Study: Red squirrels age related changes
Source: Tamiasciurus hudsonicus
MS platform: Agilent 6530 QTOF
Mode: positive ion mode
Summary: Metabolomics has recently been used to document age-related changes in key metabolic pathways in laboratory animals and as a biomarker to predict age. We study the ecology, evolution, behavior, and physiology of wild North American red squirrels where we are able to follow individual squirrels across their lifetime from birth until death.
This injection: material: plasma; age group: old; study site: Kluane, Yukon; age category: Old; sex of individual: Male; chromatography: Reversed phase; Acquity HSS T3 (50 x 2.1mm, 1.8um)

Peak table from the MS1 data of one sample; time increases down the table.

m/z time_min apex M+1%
353.246 22.90 1.5e4 -
354.201 22.90 1.4e4 -
363.187 22.90 1.3e4 -
369.212 22.90 1.2e4 -
375.229 22.90 1.1e4 -
471.343 22.90 9.7e3 26
387.185 22.90 9.4e3 -
858.579 22.90 5.6e3 -
564.396 22.90 3.6e3 -
859.572 22.90 3.4e3 86
168.614 22.91 5.3e3 -
296.197 22.91 4.4e3 -
141.960 22.92 6.4e3 -
84.960 22.93 1.8e4 -
99.969 22.93 9.6e3 -
186.981 22.93 8.9e3 -
140.994 22.93 7.8e3 -
142.991 22.93 3.4e3 -
577.458 22.93 4.4e3 -
330.247 22.93 3.0e3 -
339.186 22.95 1.7e4 22
558.391 22.95 1.0e4 -
875.725 22.95 8.1e3 -
607.450 22.95 7.0e3 -
495.347 22.95 6.3e3 -
511.365 22.95 6.3e3 -
423.311 22.95 6.2e3 -
337.183 22.95 5.7e3 -
483.345 22.95 5.5e3 35
536.405 22.95 5.5e3 -
393.298 22.95 5.3e3 -
624.402 22.95 4.9e3 -
432.194 22.95 4.7e3 41
876.715 22.95 4.6e3 47
447.343 22.95 4.1e3 -
494.362 22.95 4.0e3 -
445.228 22.95 3.9e3 -
335.257 22.95 3.7e3 -
668.444 22.95 3.6e3 -
626.434 22.95 3.5e3 -
537.404 22.95 3.4e3 -
657.434 22.95 3.2e3 -
672.573 22.95 3.1e3 -
691.483 22.95 3.1e3 -
489.352 22.95 3.0e3 -
615.456 22.96 2.0e4 36
362.236 22.96 1.9e4 -
544.341 22.96 1.9e4 -
496.342 22.96 1.8e4 -
578.411 22.96 1.6e4 37
545.381 22.96 1.6e4 -
613.443 22.96 1.6e4 -
542.324 22.96 1.6e4 37
614.439 22.96 1.2e4 -
497.353 22.96 1.1e4 29
836.545 22.96 1.0e4 50
519.336 22.96 9.2e3 -
617.470 22.96 9.2e3 -
367.218 22.96 8.7e3 -
410.213 22.96 7.0e3 -
267.268 22.96 6.8e3 -
549.380 22.96 6.8e3 48
625.440 22.96 6.7e3 -
611.429 22.96 6.6e3 -
814.555 22.96 6.1e3 48
923.701 22.96 5.9e3 67
265.253 22.96 5.8e3 -
629.437 22.96 5.6e3 -
646.459 22.96 4.9e3 -
366.217 22.96 4.9e3 -
832.559 22.96 4.8e3 62
367.317 22.96 4.8e3 -
780.548 22.96 4.8e3 56
600.406 22.96 4.6e3 -
618.463 22.96 4.6e3 -
808.575 22.96 4.6e3 58
405.242 22.96 4.4e3 -
521.358 22.96 4.4e3 -
632.453 22.96 4.3e3 -
829.720 22.96 4.3e3 64
868.553 22.96 4.3e3 55
407.317 22.96 4.2e3 -
854.555 22.96 4.1e3 58
507.369 22.96 4.1e3 -
167.070 22.96 3.9e3 -
562.386 22.96 3.8e3 -
840.567 22.96 3.6e3 54
597.432 22.96 3.6e3 -
591.444 22.96 3.5e3 -
565.512 22.96 3.5e3 -
541.380 22.96 3.5e3 -
480.347 22.96 3.4e3 -
619.454 22.96 3.4e3 59
645.441 22.96 3.4e3 -
782.562 22.96 3.3e3 -
850.552 22.96 3.2e3 -
593.437 22.96 3.1e3 -
481.349 22.96 3.0e3 -
905.754 22.96 3.0e3 81
614.444 22.97 1.2e4 -
828.538 22.97 1.1e4 49
741.550 22.97 1.0e4 49
522.362 22.97 9.6e3 -
451.243 22.97 8.3e3 -
719.567 22.97 8.2e3 -
625.586 22.97 7.3e3 -
806.558 22.97 7.2e3 57
643.420 22.97 5.3e3 -
810.554 22.97 4.2e3 -
442.245 22.97 4.1e3 -
790.553 22.97 3.9e3 -
830.552 22.97 3.7e3 56
427.337 22.97 3.7e3 -
804.547 22.97 3.7e3 63
508.374 22.97 3.4e3 -
870.567 22.97 3.2e3 -
647.566 22.98 1.9e4 46
812.540 22.98 1.1e4 -
834.536 22.98 7.7e3 50
632.347 22.98 6.7e3 -
384.207 22.98 5.2e3 -
873.601 22.98 3.1e3 -
436.807 22.98 1.1e4 61
571.384 22.98 7.1e3 -
571.875 22.98 4.3e3 -
882.576 22.98 3.2e3 -
884.562 22.98 3.1e3 -
295.680 23.00 9.3e3 -
371.225 23.00 3.8e3 -
243.211 23.01 1.7e4 24
181.122 23.01 6.7e3 -
453.339 23.01 6.1e3 33
195.137 23.01 5.6e3 -
349.273 23.01 4.8e3 -
197.153 23.01 4.6e3 -
389.205 23.01 4.0e3 -
211.169 23.01 3.5e3 -
169.122 23.01 3.3e3 -
183.136 23.02 4.0e3 -
579.300 23.02 3.3e3 -
601.499 23.02 3.2e3 -
643.287 23.02 3.1e3 -
619.476 23.03 5.3e3 46
579.424 23.03 6.4e3 -
537.322 23.03 3.8e3 -
411.239 23.04 5.9e3 -
600.408 23.04 5.0e3 -
619.292 23.04 3.9e3 -
409.239 23.05 1.7e4 -
469.363 23.05 8.9e3 -
368.208 23.05 6.3e3 -
309.211 23.05 6.3e3 -
461.331 23.05 3.3e3 -
790.557 23.05 3.1e3 56
423.307 23.06 6.8e3 -
628.422 23.06 3.5e3 -
606.402 23.06 3.5e3 -
489.390 23.07 7.7e3 34
617.475 23.07 6.2e3 -
363.201 23.07 5.1e3 -
562.372 23.07 4.7e3 67
540.361 23.07 4.4e3 64
358.307 23.07 3.7e3 -
721.579 23.07 3.2e3 -
174.617 23.07 3.1e3 -
584.884 23.07 3.0e3 -
353.244 23.08 1.0e4 25
390.223 23.08 8.9e3 -
174.116 23.08 6.9e3 -
404.203 23.08 4.6e3 -
788.550 23.08 3.9e3 49
358.197 23.08 3.4e3 -
537.878 23.08 3.2e3 96
391.233 23.08 3.1e3 -
269.247 23.08 8.0e3 26
810.544 23.08 4.7e3 60
523.370 23.08 3.9e3 -
176.953 23.08 3.1e3 -
337.271 23.09 9.2e3 20
351.289 23.09 8.9e3 -
671.571 23.09 7.6e3 53
394.227 23.09 6.0e3 -
474.319 23.09 5.7e3 29
116.986 23.09 3.8e3 -
876.724 23.09 3.7e3 -
186.981 23.10 1.3e4 13
141.959 23.10 1.0e4 -
874.783 23.10 5.6e3 -
174.958 23.10 4.7e3 -
323.254 23.10 4.5e3 26
452.305 23.10 3.4e3 -
145.954 23.11 1.7e4 11
142.991 23.11 5.2e3 -
101.965 23.11 4.9e3 -
494.361 23.11 3.5e3 -
140.995 23.12 1.2e4 -
526.326 23.12 3.7e3 -
99.969 23.13 1.4e4 -
311.237 23.13 9.9e3 26
182.967 23.13 5.4e3 -
381.230 23.13 5.2e3 -
359.293 23.13 4.6e3 -
362.739 23.13 4.3e3 -
425.267 23.13 9.4e3 -
803.544 23.13 7.1e3 61
436.343 23.13 4.8e3 -
841.585 23.13 4.8e3 -
588.402 23.13 4.6e3 -
74.097 23.13 4.2e3 -
604.433 23.13 3.9e3 56
143.029 23.14 3.0e3 -
350.739 23.15 4.1e3 -
473.244 23.15 3.1e3 -
364.265 23.16 1.2e4 48
259.193 23.16 1.1e4 17
416.374 23.16 1.0e4 28
377.324 23.16 5.6e3 33
129.054 23.16 5.4e3 -
814.559 23.16 5.3e3 -
498.267 23.16 5.1e3 -
409.278 23.16 4.8e3 -
388.342 23.16 4.0e3 -
147.068 23.16 3.9e3 -
71.085 23.16 3.4e3 -
195.136 23.16 3.4e3 -
799.573 23.16 3.3e3 -
57.070 23.16 3.1e3 -
269.227 23.17 1.3e4 21
235.170 23.17 1.1e4 20
497.367 23.17 1.0e4 -
181.122 23.17 8.8e3 -
137.132 23.17 5.5e3 -
221.154 23.17 4.5e3 -
498.362 23.17 3.5e3 -
526.333 23.17 3.3e3 -
633.495 23.17 3.2e3 -
601.514 23.18 4.7e3 -
513.327 23.18 3.6e3 -
151.147 23.18 3.2e3 -
538.420 23.18 1.1e4 -
592.437 23.18 3.5e3 -
440.374 23.19 9.0e3 -
369.351 23.19 8.1e3 38
539.415 23.19 4.1e3 -
435.326 23.19 3.5e3 -
579.298 23.19 3.2e3 -
473.352 23.19 3.1e3 -
580.434 23.20 1.3e4 36
385.347 23.20 6.0e3 30
318.247 23.20 6.0e3 -
461.867 23.20 3.9e3 -
213.183 23.20 3.4e3 -
187.622 23.21 1.5e4 27
367.335 23.21 1.5e4 -
245.226 23.21 1.3e4 21
185.151 23.21 4.3e3 -
199.170 23.21 3.6e3 -
157.121 23.21 3.4e3 -
225.185 23.21 3.4e3 -
171.137 23.21 3.4e3 -
211.169 23.21 3.0e3 -
397.274 23.22 1.0e4 -
456.370 23.22 3.2e3 -
617.475 23.23 1.3e4 39
309.245 23.23 9.5e3 52
453.334 23.23 6.3e3 32
834.583 23.23 3.8e3 61
679.534 23.23 3.5e3 -
595.448 23.23 3.5e3 -
448.277 23.23 3.2e3 -
607.496 23.23 1.5e4 51
671.557 23.23 1.2e4 -
613.444 23.23 1.2e4 51
615.459 23.23 9.2e3 -
840.574 23.23 8.9e3 -
380.228 23.23 7.8e3 -
444.256 23.23 7.4e3 -
856.569 23.23 6.3e3 65
329.244 23.23 5.7e3 -
597.446 23.23 5.7e3 39
427.260 23.23 5.1e3 33
682.520 23.23 4.7e3 57
334.308 23.23 4.3e3 -
829.716 23.23 4.0e3 -
876.717 23.23 4.0e3 -
846.568 23.23 3.8e3 -
808.578 23.23 3.6e3 62
544.346 23.23 3.6e3 -
693.495 23.23 3.5e3 -
560.403 23.23 3.2e3 -
599.453 23.23 3.1e3 48
691.500 23.23 3.0e3 -
382.227 23.24 1.8e4 25
546.356 23.24 1.7e4 -
812.543 23.24 1.7e4 51
421.254 23.24 8.9e3 30
672.546 23.24 7.5e3 -
875.724 23.24 6.9e3 -
818.557 23.24 6.9e3 52
182.630 23.24 6.7e3 -
836.547 23.24 6.4e3 60
369.233 23.24 6.2e3 -
439.279 23.24 6.0e3 -
790.561 23.24 6.0e3 52
182.967 23.24 5.8e3 -
366.231 23.24 5.8e3 -
453.255 23.24 5.5e3 43
413.268 23.24 4.4e3 -
434.212 23.24 4.3e3 -
862.556 23.24 4.2e3 66
687.544 23.24 4.2e3 -
780.558 23.24 3.6e3 -
810.553 23.24 3.4e3 -
896.579 23.24 3.4e3 65
792.538 23.24 3.4e3 -
902.729 23.24 3.2e3 -
794.534 23.25 4.2e3 -
800.581 23.26 9.7e3 56
496.342 23.26 4.3e3 -
495.307 23.26 4.2e3 -
774.566 23.27 1.4e4 50
569.390 23.27 5.2e3 44
583.259 23.30 1.1e4 57
585.274 23.30 7.6e3 39
538.390 23.30 7.2e3 38
607.255 23.30 6.6e3 -
675.674 23.30 5.9e3 46
433.272 23.30 5.4e3 -
409.327 23.30 3.2e3 -
408.244 23.31 1.8e4 27
603.414 23.31 1.8e4 24
349.244 23.31 1.3e4 22
309.696 23.31 7.3e3 35
687.555 23.31 4.7e3 55
502.218 23.31 3.9e3 37
355.257 23.31 3.5e3 -
673.508 23.32 9.9e3 43
392.241 23.32 7.5e3 -
445.226 23.32 6.6e3 33
611.430 23.32 5.6e3 -
518.319 23.32 4.4e3 -
630.370 23.32 4.3e3 -
520.191 23.32 3.8e3 38
876.729 23.32 3.5e3 -
406.237 23.32 3.1e3 -
401.342 23.33 6.5e3 -
875.738 23.33 5.1e3 -
829.724 23.33 3.3e3 -
818.590 23.34 3.9e3 -
383.238 23.34 3.0e3 -
192.117 23.35 1.8e4 26
352.254 23.35 7.2e3 -
313.253 23.35 7.0e3 26
628.433 23.35 4.1e3 49
606.451 23.36 2.1e4 42
848.582 23.36 4.0e3 -
826.595 23.37 1.5e4 54
647.512 23.37 1.1e4 44
798.564 23.37 8.3e3 -
340.255 23.37 7.0e3 -
289.252 23.38 1.2e4 -
816.577 23.38 5.6e3 56
642.426 23.38 4.5e3 73
664.438 23.38 3.4e3 38
594.448 23.38 3.1e3 -
824.580 23.39 1.3e4 46
315.244 23.39 9.2e3 51
680.523 23.39 7.5e3 50
620.415 23.39 5.5e3 64
522.357 23.39 4.5e3 38
337.169 23.39 3.5e3 -
420.775 23.39 9.9e3 67
776.582 23.39 4.4e3 -
598.899 23.39 4.3e3 -
290.239 23.40 1.4e4 -
369.351 23.40 1.3e4 29
155.110 23.40 1.2e4 21
176.123 23.40 1.0e4 -
196.135 23.40 6.5e3 -
310.751 23.40 6.1e3 -
772.550 23.40 5.2e3 -
789.608 23.40 4.0e3 53
576.887 23.40 3.9e3 -
601.511 23.40 3.4e3 -
425.363 23.40 3.2e3 -
673.530 23.41 1.1e4 -
554.374 23.41 6.3e3 52
293.244 23.41 4.8e3 26
719.565 23.42 5.9e3 38
780.552 23.42 4.8e3 59
799.568 23.42 4.2e3 -
532.359 23.43 5.5e3 56
703.535 23.43 5.4e3 49
585.381 23.43 4.8e3 39
842.588 23.43 3.9e3 59
510.346 23.44 6.7e3 49
488.333 23.44 5.8e3 46
167.009 23.44 3.9e3 -
437.270 23.44 3.2e3 -
466.322 23.45 5.2e3 45
